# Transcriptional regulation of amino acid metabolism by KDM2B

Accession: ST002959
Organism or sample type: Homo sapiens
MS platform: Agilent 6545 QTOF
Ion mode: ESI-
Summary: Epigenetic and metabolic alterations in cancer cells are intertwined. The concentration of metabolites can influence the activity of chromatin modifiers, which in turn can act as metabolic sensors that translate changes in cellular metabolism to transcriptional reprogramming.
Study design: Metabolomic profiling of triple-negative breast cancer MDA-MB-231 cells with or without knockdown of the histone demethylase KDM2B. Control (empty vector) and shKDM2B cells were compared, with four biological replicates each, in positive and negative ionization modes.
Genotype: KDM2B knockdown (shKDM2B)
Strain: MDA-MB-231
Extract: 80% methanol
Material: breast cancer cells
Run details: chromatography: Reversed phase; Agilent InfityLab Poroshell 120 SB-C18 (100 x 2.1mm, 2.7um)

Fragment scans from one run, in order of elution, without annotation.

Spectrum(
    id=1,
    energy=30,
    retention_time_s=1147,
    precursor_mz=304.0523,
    productMz=np.array([174.0241, 173.0266, 287.0385, 286.0407, 130.0160, 261.0436, 175.0193, 129.0198, 243.0308, 260.0464, 172.0318, 285.0480, 72.9774, 290.2020]),
    abundance=np.array([100.0, 93.4, 71.5, 54.7, 21.9, 20.5, 16.7, 9.9, 8.5, 7.9, 7.1, 6.4, 5.4, 4.8])
)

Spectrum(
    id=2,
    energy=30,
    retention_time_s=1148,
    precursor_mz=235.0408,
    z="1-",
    productMz=np.array([102.9998, 159.0081, 218.0304, 217.0355, 189.0364, 158.0108, 188.0394, 102.0036, 174.0243, 175.0193, 150.9999, 103.9190, 104.0196, 216.0355, 58.9931, 130.9952, 189.9965, 231.2849, 180.1912, 66.0145]),
    abundance=np.array([100.0, 49.4, 34.4, 29.9, 28.5, 16.9, 13.3, 12.0, 10.7, 10.1, 9.0, 8.1, 7.9, 6.2, 5.9, 5.5, 5.3, 4.6, 4.5, 4.4])
)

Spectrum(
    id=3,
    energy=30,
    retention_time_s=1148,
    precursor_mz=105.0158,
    productMz=np.array([71.5201, 57.6415]),
    abundance=np.array([100.0, 60.7])
)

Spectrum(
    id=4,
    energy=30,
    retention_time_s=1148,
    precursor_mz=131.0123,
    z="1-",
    productMz=np.array([71.3518, 82.0951, 103.3307, 71.8910]),
    abundance=np.array([100.0, 51.5, 50.4, 47.8])
)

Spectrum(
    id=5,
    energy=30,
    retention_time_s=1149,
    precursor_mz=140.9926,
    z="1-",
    productMz=np.array([58.1248, 93.2803, 106.7519, 102.6585, 69.5851]),
    abundance=np.array([100.0, 98.0, 83.7, 80.8, 75.6])
)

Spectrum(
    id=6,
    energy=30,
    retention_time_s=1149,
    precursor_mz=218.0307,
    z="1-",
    productMz=np.array([218.0310, 87.0051, 173.0246, 172.0273, 86.0085, 200.0193, 144.0314, 201.0159, 145.0284, 131.0123, 130.0166]),
    abundance=np.array([100.0, 5.1, 4.8, 3.7, 2.4, 1.8, 1.3, 1.1, 1.1, 0.9, 0.7])
)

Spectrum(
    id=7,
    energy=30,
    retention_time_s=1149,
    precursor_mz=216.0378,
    productMz=np.array([216.0384, 86.0086, 171.0302, 87.0051, 85.0125, 199.0223, 198.0274]),
    abundance=np.array([100.0, 12.7, 7.4, 5.3, 4.8, 4.6, 2.7])
)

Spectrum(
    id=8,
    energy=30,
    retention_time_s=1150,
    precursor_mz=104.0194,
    productMz=np.array([72.1583, 52.2462, 56.8958, 68.5426, 52.7698, 52.8893]),
    abundance=np.array([100.0, 82.9, 79.4, 79.1, 75.6, 72.6])
)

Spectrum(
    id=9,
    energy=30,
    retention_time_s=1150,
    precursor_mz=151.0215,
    productMz=np.array([105.0159, 131.0120, 104.0196, 130.0152, 72.0056, 106.9888, 151.0210, 125.9844]),
    abundance=np.array([100.0, 38.8, 15.7, 9.4, 7.7, 6.6, 6.3, 5.6])
)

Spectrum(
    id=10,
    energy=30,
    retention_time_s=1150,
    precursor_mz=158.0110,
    productMz=np.array([131.0123, 130.0166, 158.0109, 129.0198, 114.9874, 102.9878, 116.9381, 86.9928, 98.9276, 113.9513, 97.0281, 60.0453]),
    abundance=np.array([100.0, 94.9, 18.6, 10.7, 10.6, 8.4, 7.1, 5.1, 4.4, 3.8, 3.6, 3.1])
)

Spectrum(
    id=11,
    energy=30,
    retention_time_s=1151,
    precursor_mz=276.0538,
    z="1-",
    productMz=np.array([131.0122, 130.0166, 145.0284, 144.0314, 232.0475, 233.0430, 276.0549, 129.0198, 258.0454, 244.0256, 231.0515, 231.8631, 259.0390]),
    abundance=np.array([100.0, 62.4, 48.1, 33.8, 24.0, 10.7, 7.2, 5.7, 5.1, 4.9, 4.0, 3.5, 3.3])
)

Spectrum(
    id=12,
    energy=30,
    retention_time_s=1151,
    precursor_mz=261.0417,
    productMz=np.array([130.0166, 131.0123, 218.0308, 129.0198, 217.0357, 243.0306, 261.0430, 244.0291, 219.0266]),
    abundance=np.array([100.0, 60.5, 26.8, 25.8, 17.5, 9.3, 9.0, 7.8, 3.9])
)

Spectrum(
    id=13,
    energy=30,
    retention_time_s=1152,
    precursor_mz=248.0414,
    productMz=np.array([218.0307, 219.0265, 202.0196, 174.0239, 175.0191, 203.0146, 217.0355, 131.0123, 130.0165, 220.0295, 221.0266, 103.0007, 173.0269, 201.0213, 156.0123, 112.9848, 117.0161, 87.0051, 185.8742, 198.0988]),
    abundance=np.array([100.0, 59.8, 46.4, 36.8, 34.3, 33.6, 20.7, 20.7, 17.2, 11.5, 6.2, 5.5, 5.2, 4.7, 4.6, 4.4, 4.0, 3.9, 3.6, 3.5])
)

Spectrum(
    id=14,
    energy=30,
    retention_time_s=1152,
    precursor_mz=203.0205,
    productMz=np.array([158.0108, 157.0152, 130.0167, 129.0199, 174.0243, 173.0271]),
    abundance=np.array([100.0, 35.6, 20.1, 7.2, 6.7, 4.0])
)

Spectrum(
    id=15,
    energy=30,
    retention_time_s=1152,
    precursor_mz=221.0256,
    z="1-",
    productMz=np.array([175.0188, 221.0237, 174.0240, 185.8735, 92.9947, 113.0008, 175.9830, 89.0034, 131.0123, 103.9190, 130.0152, 145.0284, 135.0831, 191.0140, 177.8444, 84.0381, 177.2296]),
    abundance=np.array([100.0, 42.7, 39.4, 21.3, 17.8, 17.7, 17.5, 15.0, 12.4, 8.3, 6.7, 5.4, 5.3, 5.1, 4.9, 4.4, 4.2])
)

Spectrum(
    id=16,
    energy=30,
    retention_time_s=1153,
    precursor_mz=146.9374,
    productMz=np.array([102.9472, 75.2681, 82.4618, 72.9756, 80.8053, 70.3539, 103.4643]),
    abundance=np.array([100.0, 84.1, 72.1, 68.7, 67.2, 63.5, 59.8])
)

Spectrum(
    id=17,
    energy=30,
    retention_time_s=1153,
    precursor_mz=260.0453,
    productMz=np.array([130.0166, 129.0198, 217.0357, 131.0122, 243.0306, 218.0308, 216.0386, 260.0461, 242.0341, 128.0237]),
    abundance=np.array([100.0, 59.2, 30.6, 27.9, 14.2, 12.7, 8.6, 6.8, 5.7, 3.8])
)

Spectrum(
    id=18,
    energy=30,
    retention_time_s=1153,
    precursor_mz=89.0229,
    productMz=np.array([89.0232, 60.9915, 74.7775, 74.0149]),
    abundance=np.array([100.0, 8.1, 6.7, 6.1])
)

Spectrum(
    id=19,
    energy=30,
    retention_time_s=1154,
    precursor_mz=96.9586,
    productMz=np.array([96.9584, 78.9574, 79.9556]),
    abundance=np.array([100.0, 29.6, 4.7])
)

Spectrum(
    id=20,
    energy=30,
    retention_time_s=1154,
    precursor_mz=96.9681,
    productMz=np.array([78.9574, 79.9556]),
    abundance=np.array([100.0, 17.0])
)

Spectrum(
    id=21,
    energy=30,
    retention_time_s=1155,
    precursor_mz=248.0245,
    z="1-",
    productMz=np.array([218.0310, 219.0266, 202.0199, 174.0240, 203.0148, 175.0193, 130.0168, 217.0362, 131.0124, 201.0213, 173.0269, 102.9997, 220.0295, 112.9837, 221.0266, 115.0190, 87.0051, 117.0161, 228.1870]),
    abundance=np.array([100.0, 50.7, 49.7, 43.5, 31.9, 29.4, 22.5, 22.5, 20.2, 9.0, 7.0, 6.0, 5.4, 5.3, 5.0, 4.5, 4.4, 3.4, 3.2])
)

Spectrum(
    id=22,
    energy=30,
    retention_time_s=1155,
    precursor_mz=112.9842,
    productMz=np.array([68.9942, 112.9837]),
    abundance=np.array([100.0, 5.0])
)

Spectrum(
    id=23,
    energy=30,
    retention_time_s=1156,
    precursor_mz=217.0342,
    productMz=np.array([217.0359, 86.0092, 87.0051, 172.0271, 200.0194, 144.0314, 130.0152, 199.0223, 171.0302, 99.9243, 112.9848, 131.0123, 81.0061]),
    abundance=np.array([100.0, 6.3, 5.5, 4.0, 2.0, 1.8, 1.3, 1.3, 1.2, 0.9, 0.9, 0.9, 0.8])
)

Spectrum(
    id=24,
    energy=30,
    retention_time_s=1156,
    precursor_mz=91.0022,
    productMz=np.array([72.5430, 58.0136, 80.6024, 54.9958, 62.1137]),
    abundance=np.array([100.0, 81.8, 80.9, 79.9, 75.4])
)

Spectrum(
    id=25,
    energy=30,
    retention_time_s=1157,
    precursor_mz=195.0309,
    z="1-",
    productMz=np.array([130.9909, 148.9835, 89.0042, 160.8422, 92.9275, 61.0091, 149.9825, 116.9981, 176.9792, 140.8391, 175.0215, 193.0153]),
    abundance=np.array([100.0, 70.6, 47.0, 40.0, 26.3, 21.9, 15.7, 15.4, 14.5, 12.2, 11.9, 11.2])
)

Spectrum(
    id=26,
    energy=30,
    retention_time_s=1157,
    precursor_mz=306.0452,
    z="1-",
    productMz=np.array([174.0243, 175.0193, 288.0334, 289.0332, 287.0404, 131.0125, 130.0154, 262.0383, 244.0293, 173.0269, 263.0352, 245.0230, 261.0436, 219.0268, 218.0310, 73.0549, 89.8835, 59.0619, 97.9254]),
    abundance=np.array([100.0, 98.1, 68.9, 26.9, 26.2, 24.5, 21.8, 18.2, 12.8, 11.4, 10.5, 8.0, 7.9, 4.2, 4.1, 4.1, 3.9, 3.8, 3.4])
)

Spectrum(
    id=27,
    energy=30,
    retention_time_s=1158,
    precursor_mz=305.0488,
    productMz=np.array([174.0241, 287.0395, 173.0268, 175.0193, 288.0340, 130.0166, 262.0386, 261.0436, 286.0412, 131.0123, 218.0310, 244.0293, 243.0308, 172.0296, 164.0928, 62.9092]),
    abundance=np.array([100.0, 58.8, 46.3, 45.7, 39.5, 14.8, 13.1, 12.7, 11.4, 10.9, 7.4, 7.4, 7.3, 3.8, 3.3, 3.1])
)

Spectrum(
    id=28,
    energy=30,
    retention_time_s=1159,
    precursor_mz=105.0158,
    productMz=np.array([84.5099, 51.8643]),
    abundance=np.array([100.0, 91.5])
)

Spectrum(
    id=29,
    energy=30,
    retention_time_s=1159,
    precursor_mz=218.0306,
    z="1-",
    productMz=np.array([218.0310, 87.0051, 173.0249, 86.0087, 172.0275, 200.0194, 201.0159, 112.9837, 131.0123, 130.0166, 144.0314, 168.8929]),
    abundance=np.array([100.0, 5.2, 2.7, 2.3, 2.0, 2.0, 1.2, 1.2, 1.0, 1.0, 0.7, 0.5])
)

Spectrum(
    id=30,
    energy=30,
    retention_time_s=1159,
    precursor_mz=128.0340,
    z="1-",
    productMz=np.array([128.0344, 72.9721, 61.4481, 53.9626, 85.6766, 90.1549]),
    abundance=np.array([100.0, 55.0, 35.1, 33.9, 33.6, 33.5])
)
